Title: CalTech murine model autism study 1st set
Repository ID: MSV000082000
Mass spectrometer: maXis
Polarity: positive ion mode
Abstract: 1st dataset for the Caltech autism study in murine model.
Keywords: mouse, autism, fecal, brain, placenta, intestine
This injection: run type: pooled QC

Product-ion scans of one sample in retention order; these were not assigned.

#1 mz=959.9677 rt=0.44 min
959.9658[100]; 957.9833[18]; 148.0605[7]; 351.0807[7]; 195.0026[5]; 165.0483[5]; 652.0604[5]; 720.6093[5]; 333.8827[5]; 422.8403[5]; 847.7492[5]; 229.9208[5]; 284.1029[4]; 465.7758[4]; 497.9554[4]; 555.9048[4]; 328.8688[4]; 921.9790[4]

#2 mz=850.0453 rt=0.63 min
808.0014[100]; 809.0061[21]; 850.0429[19]; 464.8899[7]; 344.0457[6]; 698.9736[6]; 461.8473[6]; 225.9282[5]; 541.9705[5]; 563.9645[5]; 452.9384[5]; 675.9748[5]; 677.9865[5]; 695.9934[5]; 152.0555[5]; 389.8918[5]; 593.9730[4]; 635.9537[4]

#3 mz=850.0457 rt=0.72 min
807.9995[100]; 850.0419[25]; 808.9929[24]; 250.9085[13]; 563.9680[9]; 431.9493[9]; 479.1962[8]; 657.8353[8]; 675.9690[8]; 479.9832[7]; 676.9720[7]; 711.0367[7]; 440.9093[7]; 808.8848[7]; 539.9031[6]; 297.9299[6]; 321.9310[6]; 319.9491[6]

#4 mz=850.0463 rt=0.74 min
808.0026[100]; 850.0507[39]; 509.3991[11]; 721.0178[10]; 809.0023[10]; 515.5645[10]; 416.9410[9]; 563.9694[8]; 438.8326[8]; 552.0108[8]; 695.0091[7]; 175.9857[7]; 185.0914[7]; 291.0055[6]; 638.2847[6]; 671.7911[6]; 709.8234[6]; 768.5125[6]

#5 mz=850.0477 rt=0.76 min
807.9998[100]; 808.9982[22]; 850.0476[22]; 675.9695[9]; 807.6014[8]; 431.9468[8]; 533.6040[7]; 411.9461[7]; 807.8759[6]; 830.9619[6]; 164.9528[6]; 283.0832[6]; 471.9494[6]; 515.9333[5]; 519.8218[5]; 657.9010[5]; 245.9451[5]; 655.9634[5]

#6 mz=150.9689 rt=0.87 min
150.9671[100]; 132.9586[22]; 119.0203[15]; 128.9874[11]; 132.9153[7]; 126.9745[4]

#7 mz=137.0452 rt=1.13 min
137.0470[100]; 124.9124[10]; 121.0733[9]; 119.0345[8]; 119.0136[7]; 125.9960[4]

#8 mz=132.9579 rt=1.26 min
86.0954[100]; 132.9573[92]; 90.9049[86]; 102.9751[42]

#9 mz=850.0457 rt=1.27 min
807.9917[100]; 850.0544[31]; 675.9774[14]; 809.0084[14]; 543.9590[13]; 396.7472[9]; 701.0008[9]; 788.6677[9]; 307.9617[9]; 328.9634[8]; 745.8369[8]; 227.9281[7]; 627.3774[7]; 655.9883[7]; 583.9725[7]; 317.9410[6]; 417.9544[6]; 245.9370[6]

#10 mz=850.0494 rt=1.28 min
808.0025[100]; 850.0457[64]; 675.9811[17]; 809.0237[16]; 618.5746[8]; 790.9551[6]; 307.9248[6]; 696.9891[6]; 502.7416[6]; 693.9263[6]; 531.6994[5]; 591.9808[5]; 358.9396[5]; 185.9326[5]; 248.9124[5]; 175.9859[5]; 444.1497[5]; 684.2880[5]

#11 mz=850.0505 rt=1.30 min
808.0033[100]; 850.0560[39]; 675.9826[15]; 809.0275[12]; 693.9981[10]; 807.9332[10]; 411.9666[9]; 636.8833[8]; 665.2732[8]; 651.7122[8]; 278.9626[7]; 423.4302[7]; 185.9471[7]; 227.9249[7]; 297.8856[7]; 787.9945[7]; 583.9807[7]; 632.7921[7]

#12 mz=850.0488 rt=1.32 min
807.9928[100]; 850.0551[50]; 391.9374[11]; 808.9971[11]; 248.9195[10]; 212.9169[10]; 659.8193[9]; 592.0308[8]; 688.0116[8]; 358.9523[8]; 451.9478[8]; 786.1837[8]; 703.9675[8]; 785.0629[8]; 433.9369[7]; 720.9241[7]; 459.6656[7]; 666.7899[7]

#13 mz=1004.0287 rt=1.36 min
943.9850[100]; 944.9936[33]; 641.7415[13]; 86.0934[10]; 86.9062[8]; 704.7146[8]; 677.9736[8]; 501.9460[7]; 806.0740[7]; 915.8818[7]; 477.7904[7]; 657.9388[6]; 845.2243[6]; 986.0563[6]; 568.8111[6]; 769.6412[6]; 945.9869[6]; 685.1610[5]

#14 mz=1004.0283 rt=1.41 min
943.9787[100]; 944.9833[22]; 945.9937[11]; 86.0989[6]; 656.2825[6]; 944.6448[6]; 947.8643[6]; 135.0069[5]; 866.7371[5]; 552.7695[4]; 1001.2521[4]; 648.6891[4]; 876.7839[4]; 801.6698[4]; 941.8759[4]

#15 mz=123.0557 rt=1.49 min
123.0565[100]; 118.9454[9]

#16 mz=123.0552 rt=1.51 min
123.0572[100]; 112.5501[11]

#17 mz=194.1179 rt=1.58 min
194.1191[100]; 135.0418[37]; 130.9651[23]; 171.9880[20]; 156.9733[15]; 153.9767[14]; 172.8015[13]; 150.9675[13]; 92.9490[11]; 148.9892[9]; 89.0651[8]; 136.0456[8]; 134.9954[6]; 178.1155[6]; 177.0075[6]; 151.9704[5]; 133.9571[4]

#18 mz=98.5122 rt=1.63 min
87.0039[100]; 91.8871[15]; 86.0769[6]

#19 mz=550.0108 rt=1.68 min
526.9951[100]; 527.4931[29]; 526.5057[16]; 133.9718[13]; 540.5041[10]; 541.0033[9]; 545.9602[8]; 248.9191[8]; 115.9600[8]; 197.0625[8]; 374.0651[8]; 501.9720[8]; 531.5015[8]; 219.1031[7]; 482.8111[7]; 74.9308[7]; 372.1140[7]; 548.2525[7]

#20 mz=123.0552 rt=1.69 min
123.0533[100]; 113.9690[15]; 117.9587[8]

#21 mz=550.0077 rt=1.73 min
526.9923[100]; 115.9605[17]; 547.7621[15]; 133.9699[13]; 548.2635[8]; 527.9904[7]; 538.5009[7]; 539.0146[6]; 258.9608[6]; 481.2221[6]; 503.7469[6]; 354.9695[6]; 527.4730[6]; 312.0651[5]; 461.2393[5]; 440.9587[5]; 471.4939[5]; 527.7893[5]

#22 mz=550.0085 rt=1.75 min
526.9977[100]; 527.4921[37]; 538.4908[24]; 133.9685[18]; 527.9836[16]; 102.0527[14]; 470.9746[11]; 526.5114[11]; 115.9566[10]; 538.7766[10]; 363.9948[9]; 546.6466[9]; 321.9330[9]; 166.0575[9]; 293.1892[8]; 424.0063[8]; 291.1117[7]; 294.9409[7]

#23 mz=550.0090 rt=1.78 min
526.9938[100]; 527.4973[45]; 129.1010[28]; 133.9726[22]; 382.7019[11]; 538.5034[11]; 547.1936[10]; 115.9584[9]; 433.9384[9]; 526.0060[9]; 531.5270[9]; 540.5052[9]; 268.1276[8]; 475.7335[8]; 478.1679[8]; 102.0571[8]; 547.7499[8]; 527.1159[8]

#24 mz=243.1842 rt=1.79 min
243.1839[100]; 102.0891[11]; 105.9641[8]; 157.0125[7]; 193.1314[7]; 200.9621[7]; 158.9738[6]; 226.1256[6]; 221.9616[6]; 225.1326[6]; 155.9704[6]; 176.9907[5]; 85.0633[5]; 81.0696[5]; 173.9866[5]; 200.1228[5]; 173.1230[5]; 115.0861[4]

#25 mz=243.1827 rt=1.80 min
243.1846[100]; 123.1163[14]; 102.0904[12]; 155.9707[7]; 173.9841[7]; 192.0501[5]; 86.0912[5]; 135.0000[5]; 173.1246[4]; 193.1364[4]; 198.1417[3]; 228.2717[3]; 151.9688[3]; 161.9774[3]; 177.0126[3]; 236.7762[3]; 123.0774[3]; 128.0347[3]

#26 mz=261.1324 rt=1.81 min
261.1290[100]; 156.0044[14]; 98.9764[14]; 109.1016[12]; 177.0124[12]; 249.0080[11]; 108.0528[11]; 130.0474[11]; 216.9942[10]; 218.0408[10]; 195.9683[10]; 202.0376[10]; 244.1216[10]; 258.0210[10]; 233.0836[9]; 164.9033[8]; 195.0068[8]; 238.0348[8]

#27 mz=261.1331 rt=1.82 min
261.1311[100]; 195.0180[15]; 169.0225[11]; 116.9881[9]; 130.0459[9]; 143.0767[8]; 132.1020[8]; 129.0461[6]; 117.0697[5]; 212.0768[5]; 222.7620[5]; 113.0568[5]; 217.0908[5]; 212.8734[5]; 243.1581[5]; 218.0308[4]; 237.9667[4]; 218.9425[4]

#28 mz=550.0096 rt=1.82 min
526.9940[100]; 526.4974[23]; 115.9596[11]; 527.4877[11]; 527.9937[10]; 247.9317[8]; 159.0768[7]; 320.9774[7]; 336.1968[7]; 111.9687[7]; 281.6888[7]; 525.9944[6]; 249.0947[6]; 130.0857[6]; 184.9494[6]; 186.0905[6]; 311.0683[6]; 541.0204[6]

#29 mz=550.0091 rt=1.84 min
526.9911[100]; 527.4952[27]; 115.9583[26]; 133.9691[23]; 526.5002[21]; 131.9792[13]; 538.4916[13]; 509.5151[13]; 334.1808[12]; 311.9371[8]; 492.5213[8]; 531.0849[8]; 158.0255[8]; 526.0048[8]; 252.8980[8]; 519.5146[8]; 244.0950[8]; 339.0343[8]

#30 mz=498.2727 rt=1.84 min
187.1449[100]; 215.1411[55]; 101.0734[42]; 86.0955[27]; 448.8544[21]; 421.6669[18]; 171.1128[18]; 327.2075[18]; 84.0789[17]; 447.2148[17]; 211.1115[17]; 411.6883[17]; 460.7308[16]; 444.7332[16]; 195.1188[15]; 442.2371[14]; 444.9887[14]; 431.7220[14]

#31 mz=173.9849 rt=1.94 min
173.9833[100]; 155.9735[79]; 132.9590[56]; 149.9402[41]; 151.9369[25]; 140.0367[23]; 150.0127[23]; 147.0195[22]; 158.0938[13]; 150.9645[13]; 129.0681[11]; 146.9937[11]; 153.1553[9]; 150.9419[8]

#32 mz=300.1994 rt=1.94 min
300.2006[100]; 193.1376[49]; 245.1516[15]; 234.1762[10]; 245.1111[9]; 216.1190[8]; 228.1229[7]; 240.1143[7]; 227.1382[6]; 98.9732[6]; 165.1102[6]; 230.1416[6]; 278.0277[6]; 113.0610[6]; 126.0577[6]; 217.1305[6]; 256.9699[5]; 171.0771[5]

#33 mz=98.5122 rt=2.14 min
87.0028[100]; 86.0051[24]; 96.0107[22]; 90.0070[17]

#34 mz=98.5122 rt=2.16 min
87.0037[100]; 96.0110[99]; 77.9993[15]; 81.9595[11]

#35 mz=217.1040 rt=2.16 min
217.1068[100]; 210.9834[14]; 150.9753[12]; 127.0210[11]; 173.9830[10]; 157.0462[9]; 195.0197[8]; 164.9890[8]; 115.0560[8]; 98.9679[7]; 156.9604[7]; 132.9581[7]; 155.9717[7]; 186.9275[7]; 191.0380[7]; 195.0813[5]; 159.9520[4]; 192.9795[4]

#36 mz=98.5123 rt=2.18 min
87.0036[100]; 96.0078[96]; 82.9952[25]; 95.0089[20]

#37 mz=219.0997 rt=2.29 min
219.0981[100]; 131.0871[36]; 177.0067[18]; 196.9985[15]; 106.0673[12]; 116.9858[11]; 183.1007[11]; 199.0403[11]; 148.0448[10]; 186.0575[10]; 126.0564[10]; 132.0884[9]; 202.9789[8]; 140.0039[8]; 169.9983[8]; 189.0944[8]; 159.0797[7]; 194.9806[7]

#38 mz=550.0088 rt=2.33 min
526.9957[100]; 527.4952[21]; 538.5042[18]; 526.4987[18]; 115.9567[17]; 471.0101[13]; 321.9408[12]; 387.2357[10]; 540.5176[10]; 247.9234[10]; 539.0176[9]; 95.0114[9]; 163.1199[9]; 519.5016[9]; 526.0115[9]; 155.0644[8]; 230.9266[8]; 465.4801[8]

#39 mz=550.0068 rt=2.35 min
526.9947[100]; 115.9607[48]; 526.4971[39]; 527.4835[35]; 133.9669[27]; 113.9629[19]; 519.5089[19]; 538.4911[15]; 247.9217[14]; 319.0870[13]; 511.0062[13]; 233.0686[13]; 464.1218[12]; 508.9788[12]; 539.0236[12]; 481.0229[11]; 348.0128[11]; 384.9662[11]

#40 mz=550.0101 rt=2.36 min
526.9926[100]; 527.4894[33]; 526.4946[17]; 265.9435[12]; 539.0085[12]; 411.0044[12]; 321.9254[11]; 292.8912[11]; 527.9995[11]; 454.0248[11]; 246.1547[10]; 411.9540[10]; 537.9909[10]; 86.0944[9]; 244.9509[9]; 250.9124[9]; 245.9322[9]; 330.9777[9]

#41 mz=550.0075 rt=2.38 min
526.9869[100]; 133.9686[42]; 527.4996[29]; 115.9574[20]; 526.5075[14]; 431.9520[13]; 288.8392[13]; 533.8395[13]; 249.1474[11]; 89.0610[10]; 269.0155[10]; 543.9571[10]; 425.9757[10]; 453.9479[10]; 486.0642[10]; 274.9144[9]; 528.5063[9]; 120.0790[8]

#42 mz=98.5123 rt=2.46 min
87.0049[100]; 96.0089[24]; 82.9967[14]; 95.0119[10]; 86.0051[9]

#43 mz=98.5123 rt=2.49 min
98.5126[100]; 87.0042[27]; 96.0089[13]; 88.5100[9]

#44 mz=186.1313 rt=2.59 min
163.1147[100]; 186.1309[31]; 145.1025[27]; 181.1304[23]; 117.9653[13]; 124.0866[13]; 91.0532[12]; 75.0284[11]; 162.0302[11]; 160.9693[11]; 177.0175[10]; 133.1022[10]; 116.9857[9]; 179.9833[8]; 180.0213[8]; 156.0488[8]; 127.0926[7]; 128.0956[7]

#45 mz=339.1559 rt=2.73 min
339.1608[100]; 337.1169[33]; 290.1103[19]; 251.9451[17]; 184.8239[15]; 285.1149[14]; 291.9179[14]; 145.0647[14]; 205.0911[13]; 283.1495[12]; 307.3235[12]; 117.0690[11]; 272.9301[11]; 131.9241[10]; 159.0054[10]; 187.0014[10]; 242.9102[10]; 287.0060[10]

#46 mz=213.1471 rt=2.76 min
213.1446[100]; 195.1227[40]; 139.1141[10]; 192.9782[8]; 125.9794[7]; 177.0122[7]; 188.9236[7]; 190.9618[7]; 133.0887[7]; 149.9414[7]; 129.0669[6]; 161.9823[5]; 141.9840[5]; 148.9758[4]; 152.9358[4]

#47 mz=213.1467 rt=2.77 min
213.1449[100]; 149.9410[16]; 131.9295[12]; 197.1658[12]; 172.9574[11]; 200.1054[10]; 125.9825[9]; 195.1253[9]; 151.1140[7]; 133.0910[7]; 129.0723[7]; 142.1254[6]; 192.9698[6]; 196.1256[6]; 197.1088[6]; 178.0777[5]; 147.9447[5]; 152.1075[3]

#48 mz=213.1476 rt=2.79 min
213.1466[100]; 195.1213[14]; 172.9586[11]; 167.0111[10]; 204.9759[9]; 125.9890[7]; 130.0822[7]; 141.9847[7]; 167.9518[7]; 171.9625[7]; 183.1210[6]; 189.9744[6]; 129.0671[5]; 150.9659[5]; 197.1557[4]

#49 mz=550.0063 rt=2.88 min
526.9891[100]; 527.4913[36]; 537.9944[23]; 115.9624[22]; 249.9995[20]; 526.5150[18]; 538.5019[17]; 340.8531[15]; 404.0343[14]; 268.9219[13]; 133.9735[12]; 363.1749[12]; 257.9125[12]; 509.1487[12]; 354.3958[11]; 528.9966[11]; 531.5082[11]; 243.0521[11]

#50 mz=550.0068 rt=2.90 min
526.9988[100]; 133.9722[32]; 115.9597[25]; 259.0435[19]; 398.0627[18]; 527.4883[17]; 503.9253[16]; 368.2259[15]; 315.0617[15]; 515.4907[14]; 90.9737[14]; 526.8187[14]; 403.1579[13]; 281.9326[13]; 411.0262[13]; 442.9786[13]; 131.0016[12]; 216.9524[12]

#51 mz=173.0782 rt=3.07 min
173.0771[100]; 149.9426[23]; 131.9295[20]; 119.0249[13]; 115.0626[10]; 90.9486[8]; 107.0415[8]; 123.0362[8]; 131.1284[8]; 139.0226[8]; 116.0717[7]; 154.9632[7]; 155.9708[6]; 125.9599[5]; 150.0113[4]

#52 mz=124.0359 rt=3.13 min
124.0373[100]; 115.9637[22]; 80.0495[21]

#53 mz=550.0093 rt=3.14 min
526.9916[100]; 537.0000[15]; 527.5003[13]; 202.1066[12]; 543.9377[12]; 484.9864[12]; 526.0025[12]; 531.5076[12]; 115.9582[11]; 232.9400[11]; 433.9212[11]; 527.9964[10]; 547.3464[10]; 472.7882[9]; 453.8846[9]; 477.4537[9]; 335.0114[8]; 526.5101[8]

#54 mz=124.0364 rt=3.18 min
123.0550[100]; 124.0559[13]; 123.1131[12]; 124.0851[7]; 123.9473[6]

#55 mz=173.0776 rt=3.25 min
173.0776[100]; 131.9278[21]; 149.0480[10]; 137.9248[9]; 114.9483[8]; 136.9608[7]; 161.0542[7]; 168.9732[6]

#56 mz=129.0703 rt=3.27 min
129.0695[100]; 117.0001[11]; 88.9066[10]; 110.0972[10]

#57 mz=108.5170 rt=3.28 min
98.5124[100]; 97.5150[18]; 87.5010[12]; 77.9981[9]; 82.9999[9]

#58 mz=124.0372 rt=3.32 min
124.0396[100]; 113.9664[72]; 89.0154[39]

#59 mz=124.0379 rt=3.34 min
113.9642[100]; 124.0368[81]; 117.9557[41]

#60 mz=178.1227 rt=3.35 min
178.1236[100]; 119.0478[19]; 159.9690[9]; 147.0719[9]; 173.9980[9]; 153.9784[8]; 154.9401[8]; 155.9747[7]

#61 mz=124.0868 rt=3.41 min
113.9662[100]

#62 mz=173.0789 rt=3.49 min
173.0775[100]; 131.9312[21]; 170.2212[18]; 149.9609[18]; 153.1347[13]; 130.0605[12]; 161.0720[12]; 150.0134[11]; 154.9969[11]; 111.9861[10]; 168.0240[9]; 110.9072[8]; 155.9758[8]; 155.1108[6]; 133.9232[6]; 90.9027[5]

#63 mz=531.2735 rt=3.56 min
119.0854[100]; 531.2769[27]; 133.0646[16]; 120.0893[12]; 263.1263[8]; 397.1967[7]; 135.0793[6]; 411.1813[5]; 118.0826[4]

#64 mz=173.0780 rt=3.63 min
173.0790[100]; 149.9387[28]; 131.9280[24]; 150.0159[9]; 101.9940[8]; 150.9657[8]; 117.0694[7]; 138.1328[7]; 108.9574[7]; 148.9679[6]

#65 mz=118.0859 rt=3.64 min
118.0857[100]; 91.0518[4]

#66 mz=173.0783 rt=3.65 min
173.0787[100]; 131.9274[15]; 149.9388[14]; 171.0416[11]; 145.1051[9]; 163.9763[9]; 126.0560[8]; 132.9330[8]; 167.9511[8]; 87.0391[7]; 148.9791[7]; 154.9690[7]; 131.9981[6]; 133.9348[6]

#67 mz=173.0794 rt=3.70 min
173.0771[100]; 149.9423[26]; 90.9051[20]; 148.9722[13]; 145.0947[10]; 103.0564[8]; 126.9281[7]; 150.9388[7]; 107.9478[6]; 156.9730[6]

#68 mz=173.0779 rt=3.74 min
173.0781[100]; 160.9982[6]; 149.9403[6]; 149.9986[6]; 155.0701[6]; 154.9770[5]; 156.9320[5]; 133.0290[5]; 156.9680[5]; 150.0179[4]; 130.9310[4]; 155.9772[4]; 131.9299[3]

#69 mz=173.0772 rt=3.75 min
173.0759[100]; 149.9387[17]; 131.9304[12]; 155.9730[12]; 134.9522[10]; 155.0758[10]; 133.9272[9]; 150.0464[9]; 101.0253[8]; 153.9598[8]; 167.9403[8]; 156.9772[7]; 170.0143[7]; 148.9777[6]; 149.9634[5]; 132.1018[4]; 137.9504[4]

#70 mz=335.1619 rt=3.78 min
335.1620[100]; 256.0056[12]; 268.9583[12]; 140.9659[10]; 236.9661[10]; 185.0113[9]; 210.0385[8]; 294.0080[7]; 244.9026[6]; 191.0293[6]; 107.0770[5]; 213.9865[5]; 315.0843[5]; 332.1403[5]; 333.3253[5]; 133.9693[4]

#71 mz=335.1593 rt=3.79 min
335.1639[100]; 329.9582[14]; 186.0023[10]; 275.8578[10]; 266.1484[9]; 187.9931[9]; 185.0781[8]; 201.1218[8]; 263.9507[8]; 132.9756[7]; 167.0239[7]; 225.0032[7]; 333.3455[7]; 181.0608[6]; 281.2496[5]; 196.9954[5]; 135.9723[5]; 246.1565[5]

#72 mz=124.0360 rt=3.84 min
124.0390[100]; 80.0481[43]; 113.9609[38]; 121.0198[38]; 84.9519[32]

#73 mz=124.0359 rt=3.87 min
124.0359[100]; 81.9342[48]

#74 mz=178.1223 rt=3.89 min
178.1237[100]; 98.9830[9]; 131.0001[8]; 153.9380[8]; 119.0487[8]; 119.0827[6]; 155.9765[6]; 152.9522[5]
